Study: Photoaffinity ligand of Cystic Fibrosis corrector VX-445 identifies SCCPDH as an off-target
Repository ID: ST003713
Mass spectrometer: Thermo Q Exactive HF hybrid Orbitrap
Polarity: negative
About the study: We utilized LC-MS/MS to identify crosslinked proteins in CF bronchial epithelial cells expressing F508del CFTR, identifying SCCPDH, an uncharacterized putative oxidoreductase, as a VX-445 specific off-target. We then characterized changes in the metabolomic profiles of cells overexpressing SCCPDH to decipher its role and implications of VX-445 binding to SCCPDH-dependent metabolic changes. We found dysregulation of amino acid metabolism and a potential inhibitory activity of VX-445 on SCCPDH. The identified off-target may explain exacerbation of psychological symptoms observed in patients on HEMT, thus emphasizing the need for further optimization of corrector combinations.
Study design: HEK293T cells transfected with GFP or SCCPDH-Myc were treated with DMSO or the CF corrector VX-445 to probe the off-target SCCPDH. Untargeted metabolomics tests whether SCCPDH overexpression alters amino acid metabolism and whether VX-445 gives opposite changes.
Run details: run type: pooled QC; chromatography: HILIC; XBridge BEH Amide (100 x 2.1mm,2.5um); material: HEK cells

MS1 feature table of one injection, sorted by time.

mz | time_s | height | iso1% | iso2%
510.989 | 80 | 4.3e4 | - | -
194.988 | 80 | 3.8e4 | - | -
465.018 | 80 | 3.6e4 | - | -
379.001 | 80 | 3.5e4 | - | -
469.029 | 80 | 3.3e4 | - | -
289.041 | 80 | 2.7e4 | - | -
449.239 | 80 | 2.7e4 | - | -
321.119 | 80 | 2.5e4 | - | -
171.102 | 80 | 2.2e5 | - | -
355.011 | 80 | 6.2e4 | - | -
346.031 | 80 | 4.8e4 | - | -
579.029 | 80 | 4.5e4 | - | -
347.029 | 80 | 3.7e4 | - | -
257.103 | 80 | 3.7e4 | - | -
473.005 | 80 | 3.5e4 | - | -
318.036 | 80 | 2.7e4 | - | -
345.032 | 80 | 2.6e5 | - | -
174.121 | 80 | 9.1e4 | - | -
407.192 | 80 | 7.4e4 | - | -
113.060 | 80 | 5.9e4 | - | -
491.163 | 80 | 4.0e4 | - | -
347.171 | 80 | 3.6e4 | - | -
456.031 | 80 | 3.3e4 | - | -
245.139 | 80 | 3.0e4 | - | -
153.091 | 80 | 2.9e4 | - | -
315.007 | 80 | 2.5e4 | - | -
137.060 | 80 | 2.5e4 | - | -
353.014 | 80 | 1.4e5 | - | -
375.024 | 80 | 1.2e5 | - | -
333.156 | 80 | 8.8e4 | 18 | -
187.133 | 80 | 7.3e4 | - | -
97.066 | 80 | 5.9e4 | - | -
257.139 | 80 | 5.5e4 | - | -
333.119 | 80 | 5.1e4 | - | -
186.998 | 80 | 3.6e4 | - | -
183.102 | 80 | 2.8e4 | - | -
111.044 | 80 | 2.7e4 | - | -
295.137 | 80 | 2.7e4 | - | -
199.097 | 81 | 1.1e5 | - | -
380.033 | 81 | 7.7e4 | - | -
481.229 | 81 | 6.6e4 | - | -
155.107 | 81 | 4.0e4 | - | -
393.177 | 81 | 3.9e4 | - | -
305.023 | 81 | 3.8e4 | - | -
169.086 | 81 | 3.5e4 | - | -
539.271 | 81 | 3.1e4 | - | -
420.196 | 81 | 2.7e4 | - | -
182.987 | 81 | 2.5e4 | - | -
447.010 | 81 | 2.4e4 | - | -
345.156 | 81 | 1.4e5 | 18 | -
213.015 | 81 | 6.9e4 | - | -
155.071 | 81 | 6.7e4 | - | -
315.145 | 81 | 4.7e4 | - | -
162.982 | 81 | 4.2e4 | - | -
363.166 | 81 | 3.6e4 | - | -
225.113 | 81 | 3.2e4 | - | -
419.033 | 81 | 3.0e4 | - | -
365.182 | 81 | 2.5e4 | - | -
201.113 | 81 | 1.5e5 | 16 | -
289.129 | 81 | 1.2e5 | - | -
241.108 | 81 | 1.1e5 | - | -
317.161 | 81 | 9.0e4 | - | -
305.124 | 81 | 5.2e4 | - | -
127.039 | 81 | 5.0e4 | - | -
146.987 | 81 | 4.4e4 | - | -
567.266 | 81 | 3.7e4 | - | -
379.161 | 81 | 3.4e4 | - | -
421.208 | 81 | 3.3e4 | - | -
139.076 | 81 | 2.6e4 | - | -
375.202 | 81 | 2.6e4 | - | -
397.030 | 81 | 2.4e4 | - | -
419.192 | 81 | 1.2e5 | - | -
505.010 | 81 | 9.1e4 | 26 | -
227.092 | 81 | 6.6e4 | - | -
170.987 | 81 | 6.0e4 | - | -
429.012 | 81 | 4.8e4 | - | -
465.234 | 81 | 4.7e4 | - | -
271.119 | 81 | 4.5e4 | - | -
557.922 | 81 | 4.0e4 | - | -
301.129 | 81 | 3.6e4 | - | -
547.022 | 81 | 2.7e4 | - | -
240.990 | 81 | 2.7e4 | - | -
529.031 | 81 | 2.4e4 | - | -
317.124 | 82 | 1.1e5 | 21 | -
532.029 | 82 | 3.8e4 | 53 | -
87.009 | 82 | 6.7e4 | - | -
493.229 | 82 | 6.2e4 | - | -
319.140 | 82 | 3.6e4 | - | -
440.998 | 82 | 2.4e4 | - | -
185.081 | 82 | 9.5e4 | - | -
391.198 | 82 | 7.7e4 | - | -
273.135 | 82 | 7.6e4 | - | -
583.026 | 82 | 3.1e4 | - | -
214.993 | 82 | 2.7e4 | - | -
108.045 | 83 | 4.2e4 | - | -
507.007 | 83 | 3.9e4 | - | -
164.996 | 83 | 2.7e4 | - | -
136.040 | 83 | 2.4e4 | - | -
284.997 | 83 | 2.4e4 | - | -
228.160 | 83 | 2.1e5 | 12 | -
301.012 | 83 | 2.8e4 | - | -
239.129 | 83 | 4.5e4 | - | -
269.140 | 83 | 3.3e4 | - | -
135.970 | 84 | 7.3e4 | - | -
159.102 | 84 | 6.1e4 | - | -
106.041 | 84 | 1.3e5 | - | -
227.129 | 84 | 9.4e4 | - | -
157.086 | 84 | 4.8e4 | - | -
255.124 | 84 | 2.5e4 | - | -
125.096 | 84 | 3.6e4 | - | -
348.990 | 84 | 9.5e4 | 22 | -
331.140 | 84 | 4.6e4 | - | -
236.096 | 85 | 1.0e5 | - | -
214.145 | 85 | 2.2e5 | 12 | -
436.971 | 85 | 5.6e4 | - | -
360.973 | 85 | 3.8e4 | - | -
170.985 | 86 | 8.3e4 | - | -
172.982 | 86 | 3.6e4 | - | -
287.114 | 86 | 3.4e4 | - | -
160.062 | 86 | 2.4e4 | - | -
740.549 | 86 | 1.9e5 | 40 | 13
278.995 | 86 | 8.2e4 | - | -
241.010 | 86 | 5.7e4 | - | -
180.878 | 86 | 5.1e4 | - | -
430.990 | 86 | 4.9e4 | - | -
354.993 | 86 | 3.5e4 | - | -
280.992 | 86 | 3.3e4 | - | -
286.996 | 86 | 3.2e4 | - | -
483.903 | 86 | 2.9e4 | - | -
458.010 | 86 | 2.8e4 | - | -
369.035 | 86 | 2.4e4 | - | -
382.012 | 86 | 2.4e4 | - | -
178.880 | 86 | 1.1e5 | - | -
144.991 | 86 | 6.6e4 | - | -
200.129 | 86 | 5.1e4 | - | -
302.005 | 86 | 4.8e4 | - | -
176.998 | 86 | 4.7e4 | - | -
539.956 | 86 | 3.7e4 | - | -
297.171 | 86 | 3.3e4 | - | -
127.076 | 86 | 3.1e4 | - | -
249.153 | 86 | 3.0e4 | - | -
482.176 | 86 | 2.9e4 | - | -
203.092 | 86 | 2.5e4 | - | -
432.988 | 86 | 2.5e4 | - | -
271.013 | 86 | 1.4e5 | - | -
259.119 | 86 | 7.8e4 | - | -
215.092 | 86 | 7.6e4 | - | -
171.066 | 86 | 6.6e4 | - | -
209.004 | 86 | 5.0e4 | - | -
389.006 | 86 | 2.8e4 | - | -
301.006 | 87 | 2.5e5 | - | -
243.018 | 87 | 1.7e5 | - | -
377.004 | 87 | 1.2e5 | 23 | -
290.023 | 87 | 4.5e4 | - | -
747.520 | 87 | 3.2e4 | - | -
565.013 | 87 | 2.6e4 | - | -
531.010 | 87 | 2.5e4 | - | -
155.874 | 87 | 1.3e5 | - | -
261.134 | 87 | 5.0e4 | - | -
157.872 | 87 | 3.8e4 | - | -
776.547 | 87 | 9.4e4 | - | -
802.563 | 87 | 5.7e4 | 57 | -
303.003 | 87 | 3.5e4 | - | -
471.009 | 87 | 3.1e4 | - | -
359.008 | 87 | 6.8e4 | - | -
797.607 | 87 | 5.9e4 | - | -
229.108 | 87 | 3.9e4 | - | -
145.086 | 87 | 3.4e4 | - | -
301.121 | 87 | 3.3e4 | - | -
545.026 | 87 | 2.5e4 | - | -
213.025 | 88 | 2.1e5 | - | -
167.020 | 88 | 1.2e5 | - | -
255.088 | 88 | 6.2e4 | - | -
509.289 | 88 | 6.0e4 | 29 | -
694.432 | 88 | 4.5e4 | - | -
511.183 | 88 | 3.9e4 | - | -
409.273 | 88 | 3.7e4 | - | -
136.862 | 88 | 3.6e4 | - | -
247.810 | 88 | 2.8e4 | - | -
392.293 | 88 | 2.4e4 | - | -
302.985 | 88 | 2.3e5 | - | -
509.008 | 88 | 2.0e5 | 23 | -
207.012 | 88 | 1.5e5 | 15 | -
540.331 | 88 | 1.5e5 | 29 | -
358.010 | 88 | 1.1e5 | 18 | -
566.347 | 88 | 1.0e5 | 32 | -
186.113 | 88 | 9.3e4 | - | -
528.274 | 88 | 7.9e4 | 34 | -
362.952 | 88 | 7.3e4 | 24 | -
199.170 | 88 | 6.5e4 | - | -
241.072 | 88 | 6.4e4 | 30 | -
538.316 | 88 | 5.1e4 | - | -
777.550 | 88 | 5.1e4 | - | -
513.019 | 88 | 4.1e4 | - | -
477.002 | 88 | 4.0e4 | - | -
303.984 | 88 | 3.8e4 | - | -
364.995 | 88 | 3.8e4 | - | -
554.290 | 88 | 3.6e4 | - | -
249.078 | 88 | 3.5e4 | - | -
526.352 | 88 | 3.2e4 | - | -
159.007 | 88 | 3.1e4 | - | -
395.257 | 88 | 2.9e4 | - | -
287.084 | 88 | 2.8e4 | - | -
750.531 | 88 | 2.7e4 | - | -
480.310 | 88 | 2.7e4 | - | -
585.005 | 88 | 2.6e4 | - | -
380.962 | 88 | 2.5e4 | - | -
281.013 | 88 | 2.4e4 | - | -
568.327 | 88 | 2.4e4 | - | -
506.289 | 88 | 2.2e5 | 27 | -
485.338 | 88 | 2.1e5 | 27 | -
137.024 | 88 | 1.8e5 | 9 | -
594.342 | 88 | 6.6e4 | 36 | -
371.060 | 88 | 6.4e4 | - | -
552.274 | 88 | 6.3e4 | 34 | -
449.007 | 88 | 5.9e4 | - | -
478.258 | 88 | 5.8e4 | - | -
568.363 | 88 | 4.5e4 | - | -
566.311 | 88 | 4.2e4 | - | -
491.017 | 88 | 3.7e4 | - | -
444.995 | 88 | 3.6e4 | - | -
452.278 | 88 | 3.4e4 | - | -
210.884 | 88 | 3.3e4 | - | -
304.982 | 88 | 3.1e4 | - | -
798.610 | 88 | 3.1e4 | - | -
441.020 | 88 | 2.8e4 | - | -
747.568 | 88 | 2.6e4 | - | -
159.066 | 89 | 2.2e5 | - | -
391.290 | 89 | 7.9e4 | - | -
483.152 | 89 | 7.5e4 | 27 | -
572.385 | 89 | 7.4e4 | - | -
478.294 | 89 | 5.5e4 | - | -
481.013 | 89 | 5.1e4 | - | -
285.126 | 89 | 4.5e4 | - | -
304.964 | 89 | 3.9e4 | - | -
427.005 | 89 | 3.9e4 | - | -
499.004 | 89 | 3.8e4 | - | -
226.978 | 89 | 3.8e4 | - | -
477.038 | 89 | 3.5e4 | - | -
526.258 | 89 | 3.0e4 | - | -
577.032 | 89 | 2.9e4 | - | -
382.999 | 89 | 2.8e4 | - | -
331.023 | 89 | 2.7e4 | - | -
173.046 | 89 | 2.6e4 | - | -
434.989 | 89 | 9.9e4 | 16 | 21
524.300 | 89 | 7.5e4 | 31 | -
431.016 | 89 | 7.1e4 | - | -
463.023 | 89 | 5.3e4 | - | -
511.004 | 89 | 5.0e4 | - | -
445.032 | 89 | 4.3e4 | - | -
714.510 | 89 | 3.0e4 | - | -
412.989 | 89 | 2.6e4 | - | -
147.121 | 89 | 2.4e4 | - | -
411.010 | 89 | 2.4e4 | - | -
224.803 | 89 | 1.2e5 | - | -
134.864 | 89 | 9.7e4 | - | -
367.004 | 89 | 7.5e4 | - | -
226.801 | 89 | 7.4e4 | - | -
384.994 | 89 | 6.3e4 | - | -
417.001 | 89 | 6.0e4 | - | -
171.012 | 89 | 5.6e4 | - | -
413.026 | 89 | 5.3e4 | - | -
316.739 | 89 | 5.2e4 | - | -
334.998 | 89 | 4.9e4 | - | -
199.007 | 89 | 4.7e4 | - | -
597.306 | 89 | 4.7e4 | - | -
495.029 | 89 | 4.3e4 | - | -
409.236 | 89 | 3.7e4 | - | -
409.014 | 89 | 3.7e4 | - | -
273.098 | 89 | 3.2e4 | - | -
365.008 | 89 | 2.7e4 | - | -
228.966 | 89 | 2.5e4 | - | -
350.993 | 89 | 2.5e4 | - | -
465.001 | 89 | 2.4e4 | - | -
599.321 | 89 | 1.4e5 | 29 | -
381.019 | 89 | 7.2e4 | - | -
93.035 | 89 | 7.1e4 | - | -
115.076 | 89 | 6.8e4 | - | -
226.987 | 89 | 6.6e4 | - | -
134.865 | 89 | 5.9e4 | - | -
115.039 | 89 | 5.6e4 | - | -
185.027 | 89 | 4.4e4 | - | -
394.999 | 89 | 4.1e4 | - | -
459.011 | 89 | 3.4e4 | - | -
127.000 | 89 | 3.1e4 | - | -
302.991 | 89 | 3.0e4 | - | -
466.997 | 89 | 3.0e4 | - | -
530.290 | 89 | 2.7e4 | - | -
395.035 | 89 | 2.7e4 | - | -
132.867 | 90 | 1.9e5 | - | -
399.010 | 90 | 9.1e4 | - | -
349.013 | 90 | 5.4e4 | - | -
136.862 | 90 | 4.7e4 | - | -
317.007 | 90 | 4.5e4 | - | -
123.901 | 90 | 4.1e4 | - | -
363.029 | 90 | 3.3e4 | - | -
362.993 | 90 | 2.9e4 | - | -
397.013 | 90 | 2.5e4 | - | -
173.926 | 90 | 2.7e4 | - | -
307.112 | 91 | 7.2e4 | - | -
96.970 | 91 | 3.0e4 | - | -
126.904 | 91 | 1.1e5 | - | -
201.076 | 92 | 6.8e4 | - | -
160.841 | 93 | 5.1e4 | - | -
165.019 | 94 | 1.3e5 | - | -
121.029 | 94 | 4.8e4 | - | -
162.838 | 94 | 4.6e4 | - | -
136.862 | 94 | 3.1e4 | - | -
240.911 | 94 | 2.4e4 | - | -
143.071 | 95 | 8.2e4 | - | -
101.060 | 95 | 2.6e4 | - | -
145.050 | 96 | 2.2e5 | - | -
157.050 | 96 | 3.8e4 | - | -
115.920 | 97 | 3.5e4 | - | -
100.933 | 97 | 1.0e5 | - | -
241.989 | 99 | 3.8e4 | - | -
136.862 | 99 | 2.6e4 | - | -
117.055 | 99 | 2.1e5 | 7 | -
106.040 | 99 | 9.2e4 | - | -
391.001 | 99 | 4.0e4 | - | -
101.024 | 100 | 1.7e5 | - | -
131.071 | 100 | 2.0e5 | 7 | -
243.078 | 100 | 3.6e4 | - | -
830.594 | 101 | 6.2e4 | 50 | -
401.005 | 101 | 4.3e4 | - | -
415.021 | 101 | 3.2e4 | - | -
332.998 | 101 | 2.4e4 | - | -
805.582 | 101 | 6.7e4 | 30 | -
405.017 | 101 | 4.4e4 | - | -
368.999 | 101 | 3.9e4 | - | -
358.995 | 101 | 3.3e4 | - | -
742.541 | 101 | 5.5e4 | 51 | -
164.035 | 101 | 7.2e4 | - | -
716.525 | 101 | 5.2e4 | 48 | -
245.103 | 102 | 1.7e5 | 12 | -
804.578 | 102 | 1.5e5 | - | -
341.004 | 102 | 6.0e4 | - | -
777.550 | 102 | 2.7e4 | - | -
165.055 | 102 | 2.8e4 | - | -
700.530 | 102 | 2.5e4 | - | -
71.014 | 102 | 5.2e4 | - | -
185.962 | 102 | 2.6e4 | - | -
790.599 | 102 | 2.4e4 | - | -
323.013 | 103 | 6.3e4 | - | -
226.995 | 103 | 4.7e4 | - | -
73.029 | 103 | 8.7e4 | - | -
172.097 | 103 | 3.4e4 | - | -
95.025 | 104 | 2.5e4 | - | -
144.923 | 104 | 3.5e4 | - | -
203.092 | 104 | 2.8e4 | - | -
744.557 | 104 | 2.6e4 | - | -
262.995 | 104 | 2.5e4 | - | -
231.081 | 104 | 4.8e4 | - | -
129.019 | 105 | 9.4e4 | - | -
87.045 | 105 | 5.5e4 | - | -
337.029 | 105 | 3.6e4 | - | -
219.087 | 105 | 3.6e4 | - | -
154.992 | 105 | 3.1e4 | - | -
365.024 | 105 | 2.5e4 | - | -
83.025 | 105 | 1.6e5 | - | -
243.087 | 105 | 4.3e4 | - | -
323.107 | 105 | 2.9e4 | - | -
273.098 | 105 | 3.6e4 | - | -
125.060 | 105 | 3.5e4 | - | -
533.006 | 105 | 2.9e4 | - | -
273.017 | 105 | 5.6e4 | - | -
231.087 | 105 | 4.6e4 | - | -
136.862 | 105 | 3.5e4 | - | -
220.988 | 105 | 2.5e4 | - | -
187.061 | 106 | 1.3e5 | - | -
171.011 | 106 | 9.9e4 | - | -
202.108 | 106 | 7.2e4 | - | -
199.007 | 106 | 5.9e4 | - | -
356.972 | 106 | 3.9e4 | - | -
229.072 | 106 | 3.4e4 | - | -
220.984 | 106 | 2.9e4 | - | -
331.002 | 106 | 2.6e4 | - | -
202.997 | 106 | 2.4e4 | - | -
490.188 | 106 | 2.1e5 | - | -
553.213 | 106 | 7.8e4 | 36 | -
503.195 | 106 | 7.3e4 | 36 | -
145.051 | 106 | 5.5e4 | - | -
267.075 | 106 | 4.5e4 | - | -
235.003 | 106 | 4.0e4 | - | -
232.932 | 106 | 3.7e4 | - | -
301.012 | 106 | 3.1e4 | - | -
552.274 | 106 | 2.9e4 | - | -
528.273 | 106 | 2.9e4 | - | -
109.040 | 106 | 2.8e4 | - | -
265.011 | 106 | 2.7e4 | - | -
116.025 | 106 | 2.4e4 | - | -
345.018 | 106 | 8.0e4 | - | -
187.941 | 106 | 7.6e4 | - | -
146.057 | 106 | 7.0e4 | - | -
747.568 | 106 | 6.6e4 | - | -
506.289 | 106 | 6.1e4 | 36 | -
387.026 | 106 | 4.1e4 | - | -
319.002 | 106 | 4.0e4 | - | -
299.016 | 106 | 3.9e4 | - | -
567.097 | 106 | 3.6e4 | - | -
